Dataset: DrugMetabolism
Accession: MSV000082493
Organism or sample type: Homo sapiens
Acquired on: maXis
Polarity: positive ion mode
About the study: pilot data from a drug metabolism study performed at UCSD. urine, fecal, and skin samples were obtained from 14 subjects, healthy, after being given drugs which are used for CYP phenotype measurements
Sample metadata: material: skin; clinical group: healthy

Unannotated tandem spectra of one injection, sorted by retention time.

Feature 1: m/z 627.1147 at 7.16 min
115.072 72
155.076 126
157.120 88
203.088 63
213.119 133
233.173 95
261.134 57
290.158 77
623.029 146
623.528 63
624.035 999
624.509 57
625.041 110
625.503 82

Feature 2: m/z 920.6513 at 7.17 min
101.091 651
117.087 845
157.121 535
175.131 999
186.122 895
215.144 801
233.176 691
244.166 788
273.188 841
302.209 903
331.231 577
621.419 607
737.497 547
795.545 612

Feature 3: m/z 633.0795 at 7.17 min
108.082 144
115.071 173
117.086 203
174.067 119
233.109 119
365.138 178
447.301 153
621.411 196
629.092 276
629.428 999
629.761 671
630.098 364
630.423 132
633.075 491

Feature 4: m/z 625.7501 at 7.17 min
475.996 41
477.991 37
540.005 71
558.016 38
622.028 999
623.031 678
624.029 102

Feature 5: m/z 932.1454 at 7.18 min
186.124 11
244.167 14
447.294 12
505.341 11
563.372 14
621.416 14
679.461 14
737.493 11
795.550 9
796.541 11
929.165 136
929.666 146
930.169 79
932.144 999

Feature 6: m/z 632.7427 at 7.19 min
101.092 76
115.075 83
117.088 97
191.021 89
211.030 89
251.822 71
563.355 84
621.415 88
628.764 92
629.096 999
629.430 970
629.761 462
630.101 93
632.752 225

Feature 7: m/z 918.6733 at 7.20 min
117.088 665
175.129 542
186.122 740
215.144 574
244.164 634
273.187 999
302.207 668
389.257 540
505.337 438
563.381 470
621.419 612
679.459 647
737.503 630
795.539 450

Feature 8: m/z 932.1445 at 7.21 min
186.123 19
360.253 13
418.277 13
505.336 16
563.376 19
679.459 23
680.459 14
737.497 18
795.544 15
854.584 18
929.168 76
929.667 88
930.164 62
932.144 999

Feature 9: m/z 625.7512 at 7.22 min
540.003 71
558.014 35
622.029 999
623.032 684
624.035 124

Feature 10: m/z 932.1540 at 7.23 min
175.133 22
273.187 32
293.202 19
563.376 16
621.424 13
679.471 14
737.502 17
795.545 20
853.576 15
911.619 16
929.160 88
929.664 113
930.176 70
932.146 999

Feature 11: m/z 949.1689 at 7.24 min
101.090 204
117.086 363
175.133 273
186.123 429
244.165 337
302.204 239
389.265 239
447.309 202
505.346 222
795.548 279
945.645 999
946.137 855
946.647 541
947.144 391

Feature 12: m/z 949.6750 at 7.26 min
101.093 243
117.088 273
157.121 348
175.128 336
215.147 245
243.156 259
244.162 287
273.184 290
447.287 189
737.497 215
945.636 871
946.141 999
946.650 462
947.136 271

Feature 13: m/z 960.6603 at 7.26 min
101.086 138
117.084 94
297.096 80
330.225 97
339.166 88
389.264 116
417.141 97
679.467 94
680.479 105
839.505 86
957.695 218
958.187 91
958.708 135
960.656 999

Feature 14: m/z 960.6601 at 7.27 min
119.091 68
203.102 70
215.145 62
305.178 74
337.112 119
360.756 78
533.863 62
693.496 64
947.147 70
957.174 78
957.696 98
958.111 66
958.711 139
960.662 999

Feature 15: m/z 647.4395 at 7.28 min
271.166 41
301.198 43
337.104 999
337.151 33
338.108 67
647.448 48

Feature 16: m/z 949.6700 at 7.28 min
101.090 143
115.073 130
117.088 262
175.132 307
215.143 108
244.165 173
273.187 334
301.199 123
360.248 164
561.366 134
945.643 510
946.142 999
946.645 624
947.160 135

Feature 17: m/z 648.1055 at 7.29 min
99.077 36
337.105 999
338.109 85
648.110 199

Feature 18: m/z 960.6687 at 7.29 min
156.103 53
218.178 39
221.105 42
548.381 36
658.883 41
735.496 47
737.497 68
957.179 51
957.661 62
958.174 51
958.695 46
958.926 46
959.025 39
960.665 999

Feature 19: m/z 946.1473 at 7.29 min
117.078 136
156.094 178
175.133 190
273.183 314
291.218 193
302.210 157
331.227 157
360.280 142
622.418 243
677.433 181
795.538 151
853.591 246
943.163 231
946.144 999

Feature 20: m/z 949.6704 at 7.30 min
101.091 260
117.089 223
175.129 267
215.145 325
244.164 311
272.176 254
273.186 451
302.208 425
389.265 218
505.335 214
621.429 228
945.644 924
946.151 999
946.644 489

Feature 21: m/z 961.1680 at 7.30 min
215.144 45
302.200 71
337.105 94
447.302 50
503.322 44
912.632 44
916.770 43
957.652 52
958.176 82
958.211 70
958.688 126
959.192 56
959.657 512
961.164 999

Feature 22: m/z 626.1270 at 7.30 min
622.027 150
623.031 999
624.036 154

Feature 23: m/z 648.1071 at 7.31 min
337.105 999
338.111 87
648.107 145

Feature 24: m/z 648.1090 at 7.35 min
108.082 31
117.088 41
137.104 39
155.075 47
183.072 47
261.141 34
273.186 37
337.106 999
338.108 139
447.292 54
648.104 583

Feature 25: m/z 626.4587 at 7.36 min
87.039 40
99.075 43
108.081 79
115.074 46
117.087 137
175.131 111
195.147 42
233.174 80
241.944 46
245.938 45
274.932 45
541.012 69
623.032 999
624.035 311

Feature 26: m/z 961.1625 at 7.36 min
117.085 13
302.206 14
505.335 17
622.409 17
679.454 14
680.464 13
737.509 16
738.506 14
854.585 15
957.691 22
958.190 56
958.683 80
959.202 25
961.167 999

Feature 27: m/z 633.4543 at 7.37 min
87.040 400
108.083 924
117.087 999
137.103 757
157.121 537
166.126 812
175.133 952
195.803 562
206.137 549
215.146 894
233.173 667
244.166 515
291.218 392
505.332 539

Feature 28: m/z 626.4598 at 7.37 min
99.074 48
108.081 154
117.087 200
137.105 84
175.131 204
210.920 52
233.180 85
269.935 45
291.214 54
541.013 92
559.014 50
622.028 91
623.031 999
624.031 297

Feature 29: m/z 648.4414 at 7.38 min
99.077 80
101.094 42
137.107 35
175.129 40
249.063 37
331.227 33
337.105 999
338.107 146
371.240 46
648.438 804

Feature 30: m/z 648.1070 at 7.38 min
117.087 71
137.106 40
175.132 52
193.771 58
215.145 37
233.172 49
244.167 58
273.191 39
305.877 51
337.107 862
338.105 91
365.131 38
563.385 47
648.106 999
